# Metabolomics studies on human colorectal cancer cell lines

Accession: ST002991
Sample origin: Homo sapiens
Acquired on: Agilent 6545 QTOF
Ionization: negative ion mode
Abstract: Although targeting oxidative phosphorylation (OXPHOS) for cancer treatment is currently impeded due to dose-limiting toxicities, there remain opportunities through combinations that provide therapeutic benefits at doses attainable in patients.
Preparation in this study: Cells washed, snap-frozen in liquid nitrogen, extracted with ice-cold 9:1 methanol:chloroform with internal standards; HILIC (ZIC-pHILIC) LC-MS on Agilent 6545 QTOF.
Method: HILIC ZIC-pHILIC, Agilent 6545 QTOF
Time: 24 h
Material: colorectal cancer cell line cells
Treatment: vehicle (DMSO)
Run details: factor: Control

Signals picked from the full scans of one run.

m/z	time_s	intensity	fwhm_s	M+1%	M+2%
417.186	991	5.6e3	28	-	-
155.083	991	3.9e3	20	-	-
302.098	991	3.7e3	12	-	-
330.056	991	2.6e3	9	-	-
166.070	991	2.4e3	26	-	-
419.077	991	2.2e3	111	-	-
408.068	991	2.2e3	22	-	-
352.097	992	9.0e3	21	-	-
372.021	992	6.3e3	25	-	-
366.107	992	5.1e3	43	-	-
416.111	992	4.4e3	5	-	-
680.106	992	4.0e3	18	-	-
344.036	992	3.8e3	12	-	-
695.076	992	2.9e3	16	-	-
438.982	992	2.4e3	18	-	-
288.995	992	2.1e3	23	-	-
181.007	992	2.1e3	38	-	-
367.127	992	8.9e3	19	-	-
260.089	992	6.7e3	18	-	-
283.049	992	4.4e3	47	-	-
417.209	992	2.9e3	30	-	-
185.057	992	2.6e3	18	-	-
265.038	992	2.4e3	13	-	-
361.028	993	5.2e3	23	-	-
435.105	993	5.2e3	16	-	-
360.009	993	2.9e3	19	-	-
311.188	993	2.8e3	47	-	-
391.092	993	2.3e3	30	-	-
673.095	993	2.2e3	16	-	-
153.082	993	2.1e3	16	-	-
342.046	993	2.1e3	11	-	-
242.071	994	7.2e3	37	-	-
321.108	994	4.9e3	13	-	-
329.116	994	3.0e3	99	-	-
366.041	994	3.0e3	15	-	-
436.085	994	2.8e3	18	-	-
723.068	994	2.8e3	19	-	-
366.012	994	2.5e3	20	-	-
508.060	994	2.5e3	44	-	-
325.046	994	2.1e3	50	-	-
651.112	994	2.1e3	9	-	-
99.045	994	8.9e3	19	-	-
99.057	994	8.4e3	18	-	-
237.142	994	8.1e3	72	-	-
265.019	994	4.2e3	16	-	-
964.203	994	4.1e3	12	-	-
373.083	994	3.9e3	179	-	-
258.938	994	3.6e3	8	-	-
170.045	994	3.5e3	14	-	-
262.087	994	3.3e3	17	-	-
197.056	994	3.3e3	20	-	-
141.067	994	3.2e3	16	-	-
86.025	994	2.6e3	18	-	-
242.097	994	2.5e3	4	-	-
488.026	994	2.5e3	18	-	-
681.104	994	2.5e3	16	-	-
254.077	995	8.7e3	17	20	-
1030.148	995	4.7e3	14	44	-
243.081	995	4.2e3	14	-	-
1008.166	995	4.0e3	13	54	-
153.066	995	3.0e3	20	-	-
659.151	995	2.7e3	12	-	-
659.121	995	2.5e3	16	-	-
310.077	995	2.5e3	16	-	-
167.045	995	2.4e3	20	-	-
216.098	995	2.4e3	18	-	-
373.105	995	2.4e3	20	-	-
181.061	995	2.4e3	22	-	-
187.069	995	2.2e3	9	-	-
305.063	996	9.3e3	14	-	-
288.085	996	7.9e3	10	-	-
636.143	996	7.5e3	14	53	-
701.085	996	5.7e3	18	37	-
177.035	996	5.6e3	16	-	-
261.091	996	5.4e3	14	-	-
228.116	996	4.9e3	12	-	-
210.088	996	4.6e3	18	-	-
658.124	996	4.5e3	17	55	-
344.039	996	4.2e3	10	-	-
986.185	996	3.8e3	13	50	42
198.088	996	3.5e3	16	-	-
366.131	996	2.9e3	31	-	-
410.049	996	2.7e3	17	-	-
95.953	996	2.4e3	12	-	-
210.106	996	2.3e3	18	-	-
155.098	996	2.1e3	18	-	-
228.099	996	9.5e3	16	17	-
350.061	996	7.9e3	24	-	-
162.049	996	7.5e3	21	-	-
160.007	996	6.8e3	16	-	-
144.065	996	4.7e3	21	-	-
160.023	996	3.9e3	15	-	-
184.109	996	2.7e3	18	-	-
614.188	996	2.6e3	6	-	-
463.088	996	2.1e3	18	-	-
243.061	997	5.4e3	14	-	-
254.097	997	4.7e3	15	-	-
152.535	997	2.1e3	10	-	-
260.108	998	3.8e3	11	-	-
529.044	998	2.8e3	7	-	-
615.158	998	2.7e3	14	-	-
680.133	998	2.2e3	6	-	-
199.072	998	2.4e3	16	-	-
238.127	999	3.0e3	46	-	-
242.099	999	2.2e3	14	-	-
240.159	1000	2.1e3	28	-	-
204.054	1000	3.7e3	14	-	-
418.098	1001	4.2e3	14	-	-
468.127	1001	2.6e3	16	-	-
112.040	1001	2.4e3	17	-	-
326.035	1002	5.1e3	30	-	-
101.036	1002	5.1e3	41	-	-
483.732	1002	2.5e3	11	-	-
862.167	1002	2.4e3	11	-	-
477.728	1002	3.3e3	38	70	-
331.000	1002	2.5e3	16	-	-
175.024	1003	2.8e3	19	-	-
489.141	1004	2.9e3	12	-	-
511.123	1004	4.0e3	11	-	-
408.068	1004	2.3e3	3	-	-
258.937	1005	4.2e3	4	-	-
555.086	1005	2.3e3	13	-	-
130.062	1006	3.3e3	23	-	-
156.945	1006	3.3e3	25	-	-
359.119	1006	3.3e3	18	-	-
101.025	1006	9.6e3	39	-	-
85.030	1006	7.2e3	41	-	-
85.041	1006	3.7e3	42	-	-
205.052	1006	3.1e3	45	-	-
533.104	1006	2.7e3	13	-	-
344.999	1007	2.8e3	32	-	-
326.052	1007	2.7e3	9	-	-
310.127	1007	2.2e3	5	-	-
71.024	1008	8.2e3	17	-	-
281.002	1008	4.1e3	81	-	-
644.957	1008	2.6e3	58	-	-
60.994	1008	4.6e3	19	-	-
61.003	1008	2.5e3	19	-	-
113.037	1009	7.4e3	39	-	-
167.035	1009	5.8e3	7	-	-
123.993	1009	5.6e3	17	-	-
368.108	1009	2.6e3	29	-	-
100.986	1009	2.2e3	16	-	-
257.930	1010	2.3e3	16	-	-
180.952	1011	4.1e3	16	-	-
118.952	1011	3.1e3	16	-	-
180.059	1011	2.8e3	19	-	-
231.006	1011	2.7e3	12	-	-
167.039	1011	6.5e3	11	-	-
244.032	1012	3.2e3	16	-	-
183.062	1012	2.1e3	11	-	-
152.012	1013	3.8e3	19	-	-
223.170	1013	3.3e3	63	-	-
111.001	1013	2.7e3	97	-	-
326.049	1013	2.6e3	14	-	-
244.078	1015	9.2e3	19	-	-
594.961	1015	2.6e3	75	-	-
288.095	1015	2.9e3	5	-	-
327.111	1016	2.8e3	8	-	-
267.159	1016	2.8e3	77	-	-
373.082	1017	3.8e3	29	-	-
397.987	1017	2.1e3	5	-	-
103.072	1017	4.0e3	19	-	-
351.092	1017	3.6e3	11	-	-
129.019	1017	3.4e3	20	-	-
175.060	1017	3.1e3	18	-	-
1067.045	1018	2.8e3	17	-	-
148.065	1019	6.9e3	18	-	-
129.038	1019	6.6e3	20	-	-
418.098	1019	3.3e3	7	-	-
327.122	1019	3.0e3	6	-	-
444.995	1019	2.8e3	87	-	-
208.019	1019	2.7e3	9	-	-
519.141	1019	2.3e3	13	-	-
300.048	1021	3.4e3	18	-	-
191.072	1021	2.7e3	24	-	-
100.041	1021	2.2e3	18	-	-
191.056	1021	6.1e3	18	-	-
520.128	1021	2.6e3	14	-	-
320.022	1022	3.6e3	9	-	-
416.110	1022	2.2e3	14	-	-
367.126	1023	8.2e3	25	18	-
168.044	1023	6.5e3	22	-	-
359.044	1023	6.2e3	14	-	-
315.100	1023	5.8e3	14	-	-
359.066	1023	3.1e3	16	-	-
329.091	1023	2.5e3	17	-	-
292.114	1023	2.5e3	9	-	-
603.987	1023	2.2e3	18	-	-
193.035	1023	4.5e3	26	-	-
358.060	1023	3.4e3	14	-	-
528.084	1023	2.2e3	9	-	-
114.020	1023	2.1e3	7	-	-
130.051	1024	6.2e3	15	-	-
337.062	1024	5.0e3	11	-	-
336.099	1024	3.2e3	16	-	-
337.084	1024	2.9e3	8	-	-
366.130	1024	2.2e3	12	-	-
326.031	1025	4.2e3	24	-	-
175.044	1025	4.2e3	16	-	-
143.043	1025	2.8e3	13	-	-
131.050	1025	2.2e3	22	-	-
314.115	1026	7.0e3	14	-	-
286.058	1026	3.2e3	16	-	-
527.096	1026	3.0e3	11	-	-
560.899	1027	5.3e3	17	-	-
208.021	1027	2.6e3	24	-	-
345.000	1027	2.6e3	45	-	-
358.080	1027	2.1e3	9	-	-
108.026	1027	7.7e3	25	-	-
84.046	1027	3.0e3	20	-	-
504.128	1027	2.7e3	11	-	-
313.133	1028	8.1e3	15	-	-
288.075	1028	8.1e3	25	-	-
336.077	1028	5.8e3	15	-	-
337.926	1028	4.3e3	81	-	-
327.130	1028	4.0e3	14	-	-
86.024	1028	2.8e3	28	-	-
193.052	1028	2.7e3	27	-	-
291.152	1028	2.6e3	12	-	-
603.984	1028	2.4e3	9	-	-
526.111	1028	2.4e3	11	-	-
291.130	1029	4.7e3	16	-	-
288.095	1029	4.5e3	17	-	-
207.036	1029	3.9e3	21	-	-
109.041	1029	7.3e3	19	-	-
128.021	1029	4.1e3	4	-	-
335.093	1030	3.0e3	16	-	-
357.076	1030	2.6e3	16	-	-
283.047	1030	2.4e3	9	-	-
315.023	1030	2.1e3	12	-	-
101.085	1031	4.8e3	19	-	-
270.075	1031	4.2e3	13	22	-
153.981	1031	2.6e3	15	-	-
276.063	1031	2.3e3	19	-	-
131.035	1031	3.6e3	32	-	-
230.039	1031	2.2e3	20	-	-
80.966	1032	2.8e3	36	-	-
293.040	1032	2.7e3	9	-	-
270.095	1032	2.3e3	14	-	-
207.056	1032	2.2e3	18	-	-
167.060	1033	7.2e3	18	-	-
448.002	1033	3.7e3	21	-	-
319.047	1033	7.3e3	20	22	-
109.054	1033	3.7e3	20	-	-
594.991	1035	2.5e3	37	-	-
326.036	1036	2.1e3	7	-	-
292.078	1036	7.5e3	15	-	-
314.039	1036	2.6e3	14	-	-
394.997	1037	3.4e3	5	-	-
273.006	1037	3.3e3	27	-	-
331.000	1038	2.7e3	32	-	-
420.001	1038	2.6e3	10	-	-
312.999	1038	2.3e3	16	-	-
205.088	1038	3.1e3	12	-	-
81.964	1038	3.0e3	22	-	-
205.071	1039	5.9e3	18	-	-
562.897	1039	2.5e3	13	-	-
494.991	1040	2.5e3	19	-	-
81.954	1040	5.4e3	22	-	-
171.004	1040	2.4e3	22	-	-
297.991	1042	4.3e3	18	-	-
115.017	1042	3.0e3	20	-	-
115.003	1043	6.2e3	18	-	-
376.965	1043	2.8e3	18	-	-
229.971	1043	2.3e3	22	-	-
267.071	1044	2.9e3	19	-	-
133.047	1044	3.5e3	18	-	-
377.945	1044	2.4e3	16	-	-
279.046	1044	2.1e3	14	-	-
323.027	1046	3.8e3	20	-	-
753.068	1046	2.4e3	15	-	-
298.972	1046	2.4e3	18	-	-
299.969	1046	2.3e3	18	-	-
279.026	1046	4.3e3	13	-	-
128.021	1046	4.2e3	44	-	-
775.050	1046	3.0e3	17	-	-
131.060	1046	2.8e3	18	-	-
375.971	1047	5.0e3	14	-	-
154.012	1047	4.8e3	16	-	-
335.934	1047	4.0e3	20	-	-
297.972	1048	9.4e3	17	-	-
269.963	1048	2.9e3	24	-	-
323.049	1048	2.5e3	14	-	-
271.023	1048	7.8e3	18	-	-
131.046	1048	5.0e3	21	-	-
114.020	1048	4.1e3	20	-	-
209.002	1048	3.9e3	18	-	-
797.034	1048	2.4e3	11	-	-
603.986	1048	2.3e3	13	-	-
613.139	1050	4.7e3	20	-	-
116.085	1050	3.6e3	18	-	-
208.985	1050	7.6e3	19	-	-
116.072	1050	6.4e3	18	-	-
164.000	1051	3.6e3	26	-	-
233.943	1051	2.2e3	24	-	-
632.068	1052	2.8e3	22	-	-
164.015	1052	2.2e3	17	-	-
435.082	1052	2.8e3	33	-	-
170.997	1053	2.3e3	24	-	-
710.047	1054	5.3e3	20	-	-
441.899	1054	3.3e3	19	-	-
481.892	1054	2.8e3	16	-	-
613.168	1055	2.7e3	7	-	-
603.986	1055	2.7e3	14	-	-
562.900	1056	3.3e3	11	-	-
672.019	1056	5.0e3	18	21	-
79.003	1056	2.2e3	31	-	-
547.862	1056	2.1e3	17	-	-
650.037	1057	6.5e3	20	-	-
234.923	1057	3.7e3	34	-	-
86.011	1058	4.4e3	182	-	-
394.998	1058	3.5e3	22	-	-
756.001	1058	2.6e3	17	-	-
777.983	1058	2.1e3	17	-	-
469.943	1059	2.9e3	158	-	-
190.032	1059	2.4e3	26	-	-
331.000	1060	2.3e3	7	-	-
231.004	1063	3.1e3	124	-	-
440.884	1063	3.1e3	4	-	-
73.041	1063	2.4e3	14	-	-
118.023	1063	2.3e3	20	-	-
417.095	1064	3.6e3	7	-	-
129.019	1064	2.9e3	23	-	-
99.009	1065	3.8e3	16	-	-
258.940	1065	3.9e3	57	-	-
112.040	1065	2.3e3	21	-	-
214.066	1066	9.5e3	18	-	-
400.889	1067	4.9e3	14	-	-
331.001	1067	2.7e3	7	-	-
257.928	1067	2.1e3	5	-	-
147.044	1067	5.6e3	19	-	-
73.030	1067	3.5e3	17	-	-
339.925	1069	2.1e3	47	-	-
307.113	1071	2.2e3	22	-	-
560.901	1071	5.0e3	6	-	-
120.053	1071	4.7e3	20	-	-
352.097	1071	3.2e3	26	-	-
718.759	1072	2.3e3	40	-	-
234.927	1073	2.8e3	7	-	-
612.823	1073	2.5e3	14	-	-
156.949	1073	3.1e3	7	-	-
562.898	1073	2.6e3	9	-	-
334.916	1074	5.7e3	85	-	-
546.824	1074	3.8e3	43	-	-
228.950	1076	6.5e3	96	-	-
506.832	1077	4.8e3	60	-	-
400.891	1078	5.4e3	14	-	-
174.971	1079	3.9e3	9	-	-
78.978	1079	2.7e3	7	-	-
74.025	1079	5.3e3	16	-	-
824.724	1080	3.5e3	39	27	-
336.901	1081	2.9e3	6	-	-
292.911	1081	2.8e3	35	-	-
930.687	1081	2.5e3	41	-	-
82.975	1082	2.6e3	37	-	-
430.973	1082	2.2e3	51	-	-
506.856	1083	2.7e3	11	-	-
189.031	1084	2.4e3	30	-	-
189.012	1084	2.7e3	21	-	-
331.001	1084	2.3e3	11	-	-
345.000	1084	2.1e3	18	-	-
188.017	1086	2.6e3	21	-	-
126.017	1086	3.3e3	17	-	-
105.039	1086	2.7e3	20	-	-
74.036	1086	2.5e3	25	-	-
188.955	1087	7.7e3	86	-	-
560.901	1087	5.1e3	3	-	-
156.959	1087	2.5e3	12	-	-
440.861	1088	7.4e3	62	-	-
302.928	1088	2.3e3	72	-	-
162.976	1088	2.2e3	79	-	-
612.796	1088	3.5e3	39	-	-
294.922	1089	6.6e3	68	-	-
199.955	1090	2.1e3	14	-	-
352.097	1091	2.8e3	12	-	-
100.998	1091	2.1e3	99	-	-
162.960	1093	4.1e3	55	-	-
494.993	1094	2.3e3	10	-	-
400.890	1095	5.4e3	47	-	-
78.967	1096	7.1e3	22	-	-
144.976	1096	4.0e3	19	-	-
506.857	1097	2.1e3	13	-	-
145.013	1098	2.7e3	21	-	-
257.929	1100	2.6e3	14	-	-
352.860	1101	2.3e3	34	-	-
78.968	1103	7.1e3	73	-	-
101.024	1103	3.3e3	18	-	-
259.022	1104	2.6e3	28	-	-
440.884	1105	2.7e3	11	-	-
394.998	1105	2.8e3	6	-	-
259.921	1107	2.2e3	5	-	-
257.933	1107	2.1e3	8	-	-
244.984	1107	2.1e3	92	-	-
549.952	1107	5.2e3	17	-	-
593.915	1107	2.1e3	20	-	-
527.970	1108	9.1e3	17	18	-
352.097	1108	2.6e3	11	-	-
571.934	1109	3.0e3	20	-	-
134.047	1109	4.7e3	15	-	-
